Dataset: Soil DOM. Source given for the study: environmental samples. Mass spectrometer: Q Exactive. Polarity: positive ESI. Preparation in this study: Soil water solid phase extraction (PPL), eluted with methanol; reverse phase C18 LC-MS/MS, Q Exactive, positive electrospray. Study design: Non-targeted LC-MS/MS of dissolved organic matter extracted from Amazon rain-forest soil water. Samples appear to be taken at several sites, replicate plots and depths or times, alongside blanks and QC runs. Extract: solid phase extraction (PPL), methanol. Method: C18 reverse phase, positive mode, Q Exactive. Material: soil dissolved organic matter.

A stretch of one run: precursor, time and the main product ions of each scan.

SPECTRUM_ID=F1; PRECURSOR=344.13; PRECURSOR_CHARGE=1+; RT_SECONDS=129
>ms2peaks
163.0749,1229
189.0538,1241
193.0490,1317
217.0845,2201
221.0431,2458
221.0801,1335
245.0794,2637
249.0385,2356
249.0746,2371
263.0543,2490
263.0909,3574
281.0648,2776
281.1016,4475
291.0485,3242
291.0846,6592
291.1200,2350
295.0807,1241
299.1245,1241
309.0587,6787
309.0953,10000
327.0692,3628
327.1059,6450

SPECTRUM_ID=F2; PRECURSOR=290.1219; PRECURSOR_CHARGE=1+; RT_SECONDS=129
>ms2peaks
99.0439,1967
111.0436,2121
125.0594,1886
126.0544,2281
138.0544,6802
144.0650,1918
153.0544,2195
163.0751,1808
167.0700,2659
168.0652,1952
181.0849,2212
191.0694,1905
195.0642,3373
209.0800,5688
213.0753,1953
227.0900,3347
237.0750,5997
237.1119,1835
241.0700,1887
255.0487,1980
255.0850,10000
273.0953,4462

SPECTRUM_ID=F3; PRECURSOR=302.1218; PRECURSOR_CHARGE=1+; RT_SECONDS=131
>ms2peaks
149.0588,1610
161.0582,1552
165.0533,1783
175.0749,1447
177.0904,1830
179.0696,2123
193.0849,2180
203.0694,2166
207.0278,935
207.0638,3005
221.0798,4165
225.0754,2157
239.0537,966
239.0906,4653
249.0750,5298
249.1117,1738
267.0493,2228
267.0852,10000
267.1210,1927
285.0595,2233
285.0955,9814
285.1288,922

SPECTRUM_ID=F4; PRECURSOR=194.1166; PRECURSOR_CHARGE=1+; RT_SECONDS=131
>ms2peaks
80.0493,290
107.0486,255
124.0386,243
134.0594,113
135.0434,3030
148.0748,231
148.1111,331
152.0699,113
162.0542,403
162.0910,253
166.0848,191
176.0695,852
176.1058,700
194.1167,10000

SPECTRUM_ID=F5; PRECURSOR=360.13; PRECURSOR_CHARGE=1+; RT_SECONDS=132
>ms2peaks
177.0545,1354
191.0700,1666
207.0638,1593
219.0645,2461
237.0748,2109
247.0592,2307
261.0746,1904
265.0692,2546
279.0849,4897
289.0673,1765
293.0637,2084
297.0618,1298
297.0945,3484
307.0424,1758
307.0797,4148
307.1162,2059
311.0739,1869
325.0529,3594
325.0904,10000
325.1258,2559
343.0635,1738
343.1013,4111

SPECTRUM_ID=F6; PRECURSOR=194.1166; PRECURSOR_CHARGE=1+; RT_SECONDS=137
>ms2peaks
80.0493,181
107.0486,214
124.0387,291
134.0594,114
134.0955,119
135.0434,2827
148.0387,103
148.0746,166
148.1117,299
149.0587,187
152.0701,100
162.0543,338
162.0904,264
166.0491,128
166.0852,201
176.0690,614
176.1059,745
194.1166,10000

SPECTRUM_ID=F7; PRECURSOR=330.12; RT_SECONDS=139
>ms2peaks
165.0537,1699
175.0746,1771
177.0541,1849
179.0695,1903
203.0691,1981
207.0639,2776
221.0798,2478
231.0638,2001
231.1003,1810
235.0585,3867
249.0742,5591
249.1109,2432
253.0697,2185
263.0546,1793
267.0849,4482
277.0696,3735
277.1055,3772
295.0440,1699
295.0798,10000
295.1157,4028
313.0897,6421
313.1268,2397

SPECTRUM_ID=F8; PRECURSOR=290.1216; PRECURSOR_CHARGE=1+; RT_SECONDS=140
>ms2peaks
111.0433,2021
126.0544,2180
138.0545,4387
149.0590,2038
153.0539,2010
163.0746,1717
167.0692,3330
177.0539,1988
181.0852,1850
191.0691,1831
195.0645,3076
209.0802,5096
213.0750,2570
223.0590,1962
227.0903,4360
237.0748,4649
237.1115,1777
241.0695,1776
255.0852,10000
255.1212,2102
272.0549,2110
273.0949,4860

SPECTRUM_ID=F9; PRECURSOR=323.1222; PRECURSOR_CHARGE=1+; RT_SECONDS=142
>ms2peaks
161.0585,178
187.0865,190
217.0485,237
231.0633,200
245.0438,496
247.1072,432
259.0228,466
261.1208,220
263.0530,173
273.0858,3748
273.1169,234
277.0681,165
287.0556,229
287.0987,547
291.0964,3879
291.1317,449
305.0286,342
305.0658,212
305.0717,234
305.1104,2175
305.1481,1143
323.1216,10000

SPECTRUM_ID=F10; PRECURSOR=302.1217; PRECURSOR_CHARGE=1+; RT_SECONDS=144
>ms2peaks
151.0749,1428
161.0591,1300
163.0748,1437
175.0746,1212
177.0901,1160
179.0692,2715
189.0542,1345
193.0849,1256
203.0695,1315
207.0644,3027
221.0799,4041
225.0752,1472
235.0594,1486
239.0542,1200
239.0899,3164
249.0745,3706
249.1116,1344
253.0697,1504
267.0851,10000
267.1208,1971
285.0590,1569
285.0956,6128

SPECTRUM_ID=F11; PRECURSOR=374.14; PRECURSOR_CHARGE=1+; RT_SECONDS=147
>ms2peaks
205.0845,2357
233.0438,2361
233.0801,3950
251.0540,2922
261.0382,3440
261.0736,2908
275.0897,3594
279.0488,3076
279.0856,3152
293.0640,3857
293.1000,5186
307.0423,2954
311.0747,4995
311.1112,3086
321.0587,4890
321.0956,7969
321.1327,2566
325.0539,3037
339.0691,10000
339.1068,9878
357.0795,3354
357.1159,3701

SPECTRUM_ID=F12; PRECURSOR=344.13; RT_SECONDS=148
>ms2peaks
175.0749,1941
177.0540,2656
203.0694,2861
217.0857,1710
221.0437,1907
221.0804,2190
231.0642,1812
235.0957,1842
245.0798,2152
249.0385,1984
249.0752,2620
263.0547,2355
263.0905,5054
281.0653,2161
281.1011,4756
291.0851,4207
291.1214,2157
309.0590,4207
309.0955,10000
309.1321,2125
327.0688,3435
327.1057,5933

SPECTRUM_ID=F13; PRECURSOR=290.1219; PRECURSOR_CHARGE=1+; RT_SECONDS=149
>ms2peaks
111.0435,1520
126.0547,1472
138.0542,5230
149.0590,2421
153.0540,1514
163.0745,1637
167.0699,2843
168.0647,1476
177.0535,1800
181.0846,2201
191.0694,1567
195.0642,4006
209.0798,5079
213.0746,2703
223.0600,1969
227.0905,4510
237.0746,4046
237.1110,2858
241.0701,1925
255.0852,10000
255.1203,2946
273.0950,5130

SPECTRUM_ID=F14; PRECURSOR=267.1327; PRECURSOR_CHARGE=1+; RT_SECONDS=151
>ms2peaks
137.0591,477
161.0591,1014
161.0954,507
175.0746,545
179.0693,646
179.0830,885
189.0533,581
193.0489,458
203.0688,641
203.1167,541
205.1329,627
207.0280,461
207.0642,812
221.0422,692
221.0800,569
221.1285,946
231.1127,2131
235.0728,796
235.1069,1112
249.0750,739
249.1226,4333
267.1329,10000

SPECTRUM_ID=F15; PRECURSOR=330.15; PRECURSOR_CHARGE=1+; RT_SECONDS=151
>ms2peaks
161.0591,1808
163.0745,1654
175.0745,1705
177.0907,1635
179.0697,2218
189.0898,1849
203.0692,1967
207.0641,2290
221.0799,2150
231.1005,2246
235.0590,2734
249.0748,3772
249.1104,1893
253.0695,2175
267.0855,5347
277.0696,3198
277.1046,3274
281.0656,1809
295.0797,10000
295.1156,4429
313.0897,7266
313.1270,2010

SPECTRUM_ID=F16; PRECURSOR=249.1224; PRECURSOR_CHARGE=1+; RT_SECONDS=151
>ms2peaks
161.0590,202
188.0936,465
189.0650,248
203.0816,244
203.1174,749
216.0886,313
217.0599,268
217.0964,338
221.0909,216
231.0283,212
231.0750,513
231.1118,6313
249.1222,10000

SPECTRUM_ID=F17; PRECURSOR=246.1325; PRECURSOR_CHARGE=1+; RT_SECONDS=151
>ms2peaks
88.0753,1677
98.0596,3958
111.0801,1501
114.0544,3608
126.0908,2030
127.0744,1877
140.0701,2383
154.0850,2125
155.0699,1528
156.0649,1603
165.0903,2205
168.1011,2947
172.0959,1874
183.0646,1921
193.0848,2157
211.0594,2351
211.0954,3311
214.1061,2561
228.0650,1620
229.0709,2542
229.1055,2223
246.1291,10000

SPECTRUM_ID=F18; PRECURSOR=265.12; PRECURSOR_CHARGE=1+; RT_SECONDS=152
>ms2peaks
152.0694,179
159.0804,270
163.0743,264
177.0538,285
177.0901,275
191.0675,173
205.0486,444
205.0969,410
219.0274,344
219.0638,365
219.1120,405
219.1485,417
229.0968,1909
229.1332,390
233.0916,667
237.1235,165
247.0232,373
247.0676,545
247.1066,4678
247.1428,2100
248.0909,267
265.1171,10000

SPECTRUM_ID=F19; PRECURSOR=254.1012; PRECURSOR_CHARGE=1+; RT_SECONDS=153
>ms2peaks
103.0387,975
117.0541,8213
148.0751,1469
149.0593,1051
152.0698,1353
166.0857,1815
176.0689,2720
180.0647,1425
191.0694,956
194.0443,1144
194.0797,6709
204.0648,2395
208.0610,961
208.0953,3252
222.0392,1024
222.0749,9131
222.1118,941
236.0551,1278
236.0896,5024
236.1281,1353
237.0750,1395
254.0995,10000

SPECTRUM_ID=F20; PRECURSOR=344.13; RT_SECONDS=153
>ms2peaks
203.0680,2585
221.0798,2249
231.0639,1752
235.0955,1506
245.0810,1821
249.0751,2421
263.0544,1587
263.0895,4116
267.0487,1665
267.0843,1588
273.0743,1687
281.0654,2058
281.1013,4067
291.0480,2144
291.0846,4045
291.1219,1616
295.0435,1725
309.0594,3887
309.0955,10000
309.1313,2455
327.0682,2568
327.1052,4973

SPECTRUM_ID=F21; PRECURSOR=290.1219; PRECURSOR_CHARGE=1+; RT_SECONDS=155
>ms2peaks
111.0437,1631
121.0643,1399
126.0545,1794
138.0543,9650
144.0648,2398
149.0590,1647
153.0538,2213
167.0694,2381
168.0647,1430
177.0540,1749
181.0853,2178
191.0681,2024
195.0642,3736
209.0798,4394
213.0746,2962
227.0915,2873
237.0751,5228
237.1101,2465
241.0697,2225
255.0852,10000
255.1206,2644
273.0953,5067

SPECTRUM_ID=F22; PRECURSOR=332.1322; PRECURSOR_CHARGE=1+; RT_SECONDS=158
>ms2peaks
163.0747,1956
191.0691,3196
209.0802,2485
219.0641,2462
223.0588,1663
223.0955,1497
233.0800,2717
237.0388,1898
237.0745,2986
251.0896,4338
261.0744,1814
265.0689,2084
269.0644,1561
269.1008,3213
279.0849,6133
279.1209,2517
283.0803,1735
297.0591,4053
297.0953,10000
297.1310,2377
315.0680,1964
315.1051,4094

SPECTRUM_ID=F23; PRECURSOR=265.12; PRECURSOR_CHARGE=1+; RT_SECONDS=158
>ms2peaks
159.0800,369
163.0745,274
173.0958,296
175.0745,261
177.0536,405
201.0534,274
203.1174,275
205.0484,436
205.0989,640
219.0630,496
219.1129,386
219.1486,450
221.1272,326
229.0971,2455
229.1330,292
233.0910,1205
247.0224,385
247.0686,387
247.1065,4771
247.1431,2177
248.0900,447
265.1170,10000

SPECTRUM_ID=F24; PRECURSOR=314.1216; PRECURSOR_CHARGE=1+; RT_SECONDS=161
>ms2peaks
87.0438,4683
89.0594,6538
103.0386,8652
131.0698,2322
133.0851,3416
191.0696,2664
205.0851,2258
219.0643,3464
233.0794,5195
233.1161,2430
236.0909,2319
237.0747,2720
251.0897,5786
261.0742,4480
279.0500,2167
279.0847,10000
279.1208,3818
296.0800,2051
296.1125,2737
297.0953,8794
297.1292,2817
297.1553,2269

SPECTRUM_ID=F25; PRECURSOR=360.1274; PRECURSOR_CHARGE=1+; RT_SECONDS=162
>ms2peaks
163.0744,1938
191.0699,2810
205.0489,1829
219.0643,3223
233.0802,2015
237.0746,2559
247.0585,2487
251.0896,2269
261.0744,2122
265.0692,4436
279.0846,5674
279.1200,1826
283.0790,2517
293.0642,2910
297.0952,3701
307.0795,4780
307.1154,3262
311.0743,2242
325.0530,2195
325.0900,10000
325.1266,3530
343.1006,3955

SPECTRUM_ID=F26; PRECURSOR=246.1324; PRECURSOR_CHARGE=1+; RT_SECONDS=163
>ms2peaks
88.0755,2037
95.0487,1844
98.0596,3010
111.0801,2423
114.0546,4739
126.0906,2390
127.0747,1897
130.0857,1759
140.0700,3359
154.0856,1842
155.0697,2158
156.0651,2450
164.0696,2385
172.0962,2673
193.0851,1823
204.1221,1688
211.0587,2085
211.0957,3118
214.1061,2551
228.0650,1533
229.1055,1718
246.1291,10000

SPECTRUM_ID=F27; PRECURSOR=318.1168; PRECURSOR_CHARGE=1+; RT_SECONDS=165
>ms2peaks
163.0747,2073
167.0699,1818
177.0540,2385
177.0898,1797
191.0690,1774
195.0643,2805
205.0484,2355
209.0802,2150
219.1003,2334
223.0594,3816
237.0752,4670
237.1109,2239
241.0690,2362
251.0538,2208
255.0860,3801
265.0687,4055
265.1055,3779
269.0640,2600
283.0797,10000
283.1159,4568
301.0898,5103
301.1252,1997

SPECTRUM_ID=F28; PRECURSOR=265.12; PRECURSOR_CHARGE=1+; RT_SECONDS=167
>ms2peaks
159.0798,273
163.0739,236
173.0589,254
175.0744,240
177.0539,343
191.0694,219
201.1015,272
203.1167,275
205.0483,320
205.0850,259
219.0642,281
219.1116,388
219.1481,384
220.0961,316
221.1282,223
229.0965,4143
229.1312,354
233.0914,578
247.0639,261
247.1065,6636
247.1430,2539
265.1171,10000

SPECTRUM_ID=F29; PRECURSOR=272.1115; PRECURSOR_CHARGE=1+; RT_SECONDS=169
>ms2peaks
149.0596,2439
152.0700,1934
163.0747,2720
167.0695,1912
177.0541,3155
177.0902,2077
180.0629,2335
191.0689,2471
191.1058,2636
194.0793,2957
195.0639,3959
209.0797,4246
212.0904,4144
219.0646,2280
219.1011,3020
222.0749,2676
237.0746,7093
237.1111,5212
240.0854,5661
254.0997,2979
255.0847,10000
255.1211,3824

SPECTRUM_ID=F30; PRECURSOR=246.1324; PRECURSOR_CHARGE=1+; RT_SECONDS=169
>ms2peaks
88.0754,2722
98.0596,3357
111.0799,3037
114.0545,5605
126.0908,2773
127.0750,2688
140.0698,3733
154.0855,2234
155.0694,2612
156.0649,1951
164.0699,2917
165.0905,2279
172.0962,2410
182.0806,1942
193.0857,2311
211.0602,2307
211.0952,4746
214.1070,2761
228.0645,3137
229.0703,1958
229.1062,2725
246.1286,10000

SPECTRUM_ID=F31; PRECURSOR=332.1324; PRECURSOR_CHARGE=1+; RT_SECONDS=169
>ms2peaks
163.0746,1682
175.0742,1688
177.0903,1874
191.0693,2605
205.0850,2241
209.0802,2598
219.0638,3052
223.0964,1942
233.0798,2395
237.0747,3420
251.0903,4473
255.0843,1915
265.0676,1650
269.1006,3066
279.0848,5361
279.1207,3218
283.0793,2291
297.0586,1987
297.0952,10000
297.1303,3152
315.0688,1720
315.1051,4651

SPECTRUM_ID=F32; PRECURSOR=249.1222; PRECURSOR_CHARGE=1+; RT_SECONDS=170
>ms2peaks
175.0735,348
188.0937,564
203.1184,701
216.0888,753
231.0752,356
231.1119,10000
249.1223,8257

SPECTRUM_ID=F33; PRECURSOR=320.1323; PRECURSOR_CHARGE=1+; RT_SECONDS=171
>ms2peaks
137.0591,2540
153.0540,2067
165.0540,2584
167.0700,2406
179.0700,3651
183.0648,2583
197.0795,2666
207.0642,3937
211.0598,2723
225.0384,2138
225.0751,4403
239.0903,5079
249.0751,2041
253.0690,3311
257.1003,2981
267.0849,7962
267.1212,3262
271.0798,2317
285.0955,10000
285.1316,2189
302.1381,2381
303.1046,3526

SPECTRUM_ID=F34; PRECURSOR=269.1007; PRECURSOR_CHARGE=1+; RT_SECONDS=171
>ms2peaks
98.0597,3930
121.0643,3334
135.0432,3069
135.0794,4027
149.0591,4496
163.0379,3377
163.0749,6480
165.0538,2728
177.0537,3936
177.0896,4203
191.0330,3845
191.0686,7833
195.0643,2775
205.0847,7495
209.0432,4008
209.0800,3913
223.0941,4701
233.0794,4167
233.1155,3123
237.0899,4203
251.0882,6194
269.0982,10000

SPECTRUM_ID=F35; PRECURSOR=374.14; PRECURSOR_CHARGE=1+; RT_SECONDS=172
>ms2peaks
130.1584,3081
233.0791,2373
261.0373,2314
261.0749,2878
275.0902,3960
279.0516,3574
279.0825,4333
293.0639,3142
293.1004,4521
303.0845,2292
307.0428,2234
307.0797,2664
311.0738,3164
311.1118,4033
321.0583,3210
321.0953,7251
321.1315,2749
325.0899,2361
339.0691,5249
339.1061,10000
357.0776,2573
357.1170,4258

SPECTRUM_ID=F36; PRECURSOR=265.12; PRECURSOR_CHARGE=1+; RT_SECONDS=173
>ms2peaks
120.0802,268
145.0642,269
159.0799,351
161.0589,270
163.0740,266
177.0535,292
177.0899,379
191.0694,334
205.0484,317
205.0848,303
219.0643,325
219.1489,530
220.0958,438
229.0484,272
229.0968,3093
229.1311,496
233.0922,964
247.0219,325
247.0605,507
247.1064,5039
247.1428,2656
265.1169,10000

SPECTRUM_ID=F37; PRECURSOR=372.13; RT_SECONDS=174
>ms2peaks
130.1586,4873
203.0693,1698
231.0647,1538
247.0952,1624
249.0745,1798
259.0596,2666
259.0948,1636
273.0739,1693
273.1107,1967
277.0688,3591
291.0847,3821
291.1209,3240
295.0816,1824
305.0631,1560
309.0952,3281
319.0792,2996
319.1164,4231
337.0539,2534
337.0901,10000
337.1268,5244
355.1010,4539
355.1381,1715

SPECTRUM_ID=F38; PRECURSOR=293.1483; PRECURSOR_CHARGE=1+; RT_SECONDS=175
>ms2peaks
146.0595,364
147.0909,1068
159.0797,328
173.0709,698
187.0749,303
188.0698,445
203.1535,489
215.0847,563
216.0653,726
229.1328,391
231.1481,2046
233.0931,754
243.0760,420
243.1113,444
247.1454,429
249.1589,632
261.0863,695
261.1217,704
275.0578,416
275.1008,1120
275.1377,4436
293.1486,10000

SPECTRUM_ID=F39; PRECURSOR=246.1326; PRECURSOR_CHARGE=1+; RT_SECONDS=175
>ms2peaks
88.0754,2448
98.0597,2959
111.0800,2549
114.0545,5400
126.0907,2747
127.0749,2734
130.0856,1855
140.0699,3540
154.0857,2360
155.0697,2561
156.0650,2336
164.0701,2737
165.0904,2688
172.0962,3303
193.0850,1909
204.1219,2332
211.0954,3467
214.1063,3025
228.0641,2150
228.0992,1583
229.1064,2499
246.1322,10000

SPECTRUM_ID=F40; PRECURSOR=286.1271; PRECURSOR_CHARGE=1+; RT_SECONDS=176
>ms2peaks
114.0910,1787
116.0699,1835
163.0750,2086
177.0904,2656
181.0853,1855
185.1637,2385
191.0692,3394
205.0854,4592
208.0965,1788
209.0778,2373
223.0958,4543
226.0709,2004
226.1069,2087
233.0800,3945
233.1163,2103
251.0903,10000
251.1261,2333
254.0649,1621
254.1001,2581
268.1176,1844
269.0649,1854
269.1008,8794

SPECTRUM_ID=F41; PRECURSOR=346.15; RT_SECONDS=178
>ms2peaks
191.0690,2502
205.0486,2761
205.0860,2798
233.0426,2478
233.0796,2720
247.0955,2688
251.0534,3845
251.0902,2578
265.0695,3293
265.1061,5283
269.0637,2277
279.0502,2856
279.0800,2444
283.0796,4028
283.1155,2827
293.0641,2908
293.1004,6870
297.0583,2598
311.0741,7017
311.1107,10000
329.0888,3457
329.1176,3696

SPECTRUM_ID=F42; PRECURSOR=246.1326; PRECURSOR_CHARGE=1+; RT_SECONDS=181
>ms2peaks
88.0753,2258
95.0489,1154
97.0643,1296
98.0596,2371
103.0748,1477
111.0799,2524
114.0544,4524
126.0909,2419
127.0748,2264
130.0857,1516
140.0699,3140
154.0855,2729
155.0696,2104
156.0647,2145
164.0699,2407
165.0903,1299
172.0960,2238
204.1220,1713
211.0957,2313
214.1062,2781
229.1063,1349
246.1304,10000

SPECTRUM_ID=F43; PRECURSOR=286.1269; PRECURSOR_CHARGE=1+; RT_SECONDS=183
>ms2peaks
116.0701,1833
149.0592,2039
161.0957,1837
163.0745,3809
177.0902,2793
181.0851,1825
185.1637,2136
191.0694,3306
194.0802,2018
205.0849,3818
208.0962,1771
209.0791,2642
223.0959,5161
226.1066,1963
233.0796,4236
236.0908,1777
251.0904,9438
251.1262,2693
254.1004,3313
268.1176,1799
269.0649,2106
269.1006,10000

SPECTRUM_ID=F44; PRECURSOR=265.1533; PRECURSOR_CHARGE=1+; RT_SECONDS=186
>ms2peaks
159.0803,307
177.0538,320
177.0884,291
201.0889,256
205.0465,324
205.0855,306
219.0633,330
219.1012,238
219.1487,1906
233.0915,739
247.1034,468
247.1431,6924
265.1537,10000

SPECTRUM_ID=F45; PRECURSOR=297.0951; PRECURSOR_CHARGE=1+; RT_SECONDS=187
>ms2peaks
121.0642,1907
149.0590,2200
163.0746,3101
173.0954,2318
175.0747,2401
177.0531,3274
191.0689,3904
201.0536,2268
205.0477,2637
205.0847,2183
209.0790,1903
219.0638,4744
233.0791,3301
233.1169,2002
237.0729,3298
247.0577,2013
251.0909,3396
261.0735,2256
265.0729,2109
279.0860,3669
279.1220,2229
297.0923,10000

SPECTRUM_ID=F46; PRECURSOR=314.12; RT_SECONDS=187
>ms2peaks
163.0745,2629
191.0694,2830
205.0849,2549
209.0797,1942
215.1060,1875
219.0645,3545
219.1000,2123
233.0805,4407
233.1161,3337
236.0914,2096
237.0733,2573
251.0898,4243
261.0749,3564
261.1099,2908
264.0859,2152
269.1019,1775
279.0852,10000
279.1212,5317
282.0962,2778
296.1123,2681
297.0952,8794
297.1315,4180

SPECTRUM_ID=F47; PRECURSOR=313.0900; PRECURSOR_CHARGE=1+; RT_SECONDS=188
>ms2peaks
147.0799,3835
161.0593,3919
175.0742,4961
179.0694,3832
189.0541,4958
189.0903,5010
191.0693,4534
193.0485,5479
207.0638,6126
217.0844,4285
221.0425,4146
235.0578,6971
235.0935,3764
249.0727,3647
249.1112,3654
253.0678,4715
263.0536,3761
277.1061,4570
281.0624,4081
295.0744,4023
295.1155,5123
313.0858,10000

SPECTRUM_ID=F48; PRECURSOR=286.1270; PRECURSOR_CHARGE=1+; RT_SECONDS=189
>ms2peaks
116.0703,1479
163.0744,2981
177.0536,1509
177.0901,3191
187.0745,1362
191.0695,3704
205.0849,4333
208.0959,1356
209.0791,2808
223.0957,5283
226.1066,1581
233.0797,4216
233.1158,2771
236.0906,1509
237.0750,1404
251.0904,10000
251.1266,2981
254.1008,3530
268.1185,1431
269.0648,1549
269.1006,9395
269.1367,2178

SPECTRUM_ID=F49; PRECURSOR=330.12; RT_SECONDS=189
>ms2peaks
175.0741,2040
189.0899,2844
207.0641,4343
207.1001,2109
217.0837,2537
221.0798,2529
231.1004,3337
235.0589,4192
235.0953,3101
249.0747,4299
249.1109,4246
253.0697,2559
259.0947,1953
267.0849,4426
267.1208,3206
277.0696,2944
277.1055,6846
281.0638,2527
295.0796,10000
295.1157,9478
313.0897,6353
313.1264,5928

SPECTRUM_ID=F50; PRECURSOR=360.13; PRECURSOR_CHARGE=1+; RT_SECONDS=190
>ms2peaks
191.0694,2367
205.0487,2494
219.0645,3259
221.0792,2343
233.0785,2468
237.0740,2483
247.0596,4045
247.0965,2773
251.0905,2571
261.1110,2365
265.0692,4351
279.0847,5708
279.1211,3538
283.0791,2693
293.0640,3301
297.0957,4363
307.0792,5747
307.1161,4961
311.0745,3708
325.0898,10000
325.1269,5537
343.1003,4104

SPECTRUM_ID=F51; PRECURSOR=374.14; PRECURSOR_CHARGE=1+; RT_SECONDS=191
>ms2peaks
205.0846,2195
219.0649,2153
233.0793,2098
247.0944,2316
251.0897,2482
261.0747,3855
275.0900,2610
279.0483,2036
279.0849,3750
293.0638,1804
293.1005,4626
293.1368,1866
307.0796,2932
311.0736,2036
311.1111,3782
321.0953,4868
321.1326,2615
325.0899,2573
339.0695,2649
339.1059,10000
339.1426,2671
357.1155,3145

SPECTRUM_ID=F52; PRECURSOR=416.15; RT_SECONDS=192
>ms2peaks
229.0850,2703
247.0960,2661
257.0800,2844
275.0896,4282
293.0634,2644
293.0992,3340
303.0841,3774
317.0995,3533
321.0590,2756
321.0958,3020
335.0730,3281
335.1095,5254
335.1480,2563
353.0839,2610
353.1221,4180
363.0685,2549
363.1052,5869
363.1440,2954
381.0724,7417
381.1183,10000
381.1555,3582
399.0882,2986

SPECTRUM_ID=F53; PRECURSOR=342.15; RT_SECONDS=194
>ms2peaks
173.0956,1880
201.0903,1736
219.0638,2700
233.0800,2289
243.1003,2830
247.0589,2393
247.0956,3057
261.0742,3267
261.1107,3826
264.0872,1841
265.0706,2441
279.0847,3696
279.1209,3066
289.0689,2322
289.1051,5532
307.0422,1896
307.0793,7837
307.1158,10000
310.0915,2230
324.1082,1772
325.0904,5552
325.1266,6821

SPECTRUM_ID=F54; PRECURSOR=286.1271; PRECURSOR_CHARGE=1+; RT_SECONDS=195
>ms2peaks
105.0693,1584
163.0747,2571
177.0900,2666
191.0694,3357
194.0809,1519
205.0851,3621
205.1218,1555
208.0953,1890
209.0791,2571
223.0954,4722
233.0802,3289
233.1160,2137
236.0910,1814
237.0742,1581
251.0902,8931
251.1267,3086
254.1012,3274
268.0838,1635
268.1183,1769
269.0647,1672
269.1006,10000
269.1373,2032

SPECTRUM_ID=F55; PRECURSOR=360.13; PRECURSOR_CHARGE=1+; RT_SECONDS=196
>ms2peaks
177.0539,2457
191.0697,2915
219.0647,3137
219.1005,2512
237.0740,2773
247.0587,2939
247.0955,2769
261.0750,2817
261.1095,2671
265.0692,5098
279.0847,4858
279.1209,3655
283.0790,2957
293.0639,4199
297.0950,4468
307.0791,5054
307.1159,5469
311.0744,4050
325.0900,10000
325.1266,6094
343.1005,5151
343.1368,2405

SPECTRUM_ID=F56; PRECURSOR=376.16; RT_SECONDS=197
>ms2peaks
149.0590,4337
191.0682,4006
193.0491,3761
221.0437,4034
221.0799,3368
235.0590,6902
249.0746,3920
263.0533,4690
263.0903,4248
277.1059,3377
281.0638,7564
295.0797,5258
295.1108,4595
305.1004,3650
309.0587,5782
309.0959,4721
313.0900,5957
323.0735,5163
323.1110,9123
327.0691,4362
341.0846,8577
341.1217,10000

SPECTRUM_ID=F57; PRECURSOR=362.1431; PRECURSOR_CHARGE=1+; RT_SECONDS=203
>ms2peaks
165.0539,2759
179.0693,3160
207.0642,2713
221.0803,3328
235.0590,3069
236.1478,7067
239.0892,2798
249.0747,5152
253.0687,2991
263.0903,2691
267.0488,2913
267.0848,6569
277.0692,3045
281.1003,4802
295.0799,5870
299.1107,3118
309.0951,10000
309.1312,4695
313.0901,3380
327.0689,3983
327.1057,9604
345.1182,2744

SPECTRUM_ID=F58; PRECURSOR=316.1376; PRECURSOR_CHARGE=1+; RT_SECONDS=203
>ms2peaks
102.0910,2281
175.0748,2429
179.0696,1625
189.0897,1779
193.0851,2732
203.0692,2151
207.1003,1931
217.1213,1498
221.0800,3711
235.0956,4053
239.0898,2020
249.0739,1544
253.0695,1587
253.1059,3542
263.0902,4082
263.1262,2803
267.0844,1965
281.0654,1575
281.1005,10000
281.1364,2961
299.0745,1824
299.1110,6592

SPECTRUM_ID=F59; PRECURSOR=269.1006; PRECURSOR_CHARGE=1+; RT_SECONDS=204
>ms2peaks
109.0644,2805
121.0644,3206
135.0799,4368
149.0591,5044
149.0952,3284
163.0748,7896
177.0535,4763
177.0898,4946
181.0845,3625
191.0337,3015
191.0688,8955
191.1053,4524
205.0851,6807
209.0783,6099
219.0624,2795
223.0952,4392
233.0796,3633
233.1165,4771
237.0756,3186
251.0900,8027
251.1237,3469
269.0972,10000

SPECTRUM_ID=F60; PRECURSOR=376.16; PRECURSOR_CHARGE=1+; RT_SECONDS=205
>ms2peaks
193.0489,4868
203.0696,3809
221.0799,4382
235.0591,3781
245.0782,3755
253.0688,4100
263.0548,6122
263.0910,5915
277.1050,4740
281.0641,6727
281.1006,5332
291.0483,3486
295.0796,6721
295.1156,6176
299.0744,3461
309.0591,5705
309.0954,4063
323.0744,4746
323.1109,7944
327.0690,5113
341.0847,10000
341.1217,9492
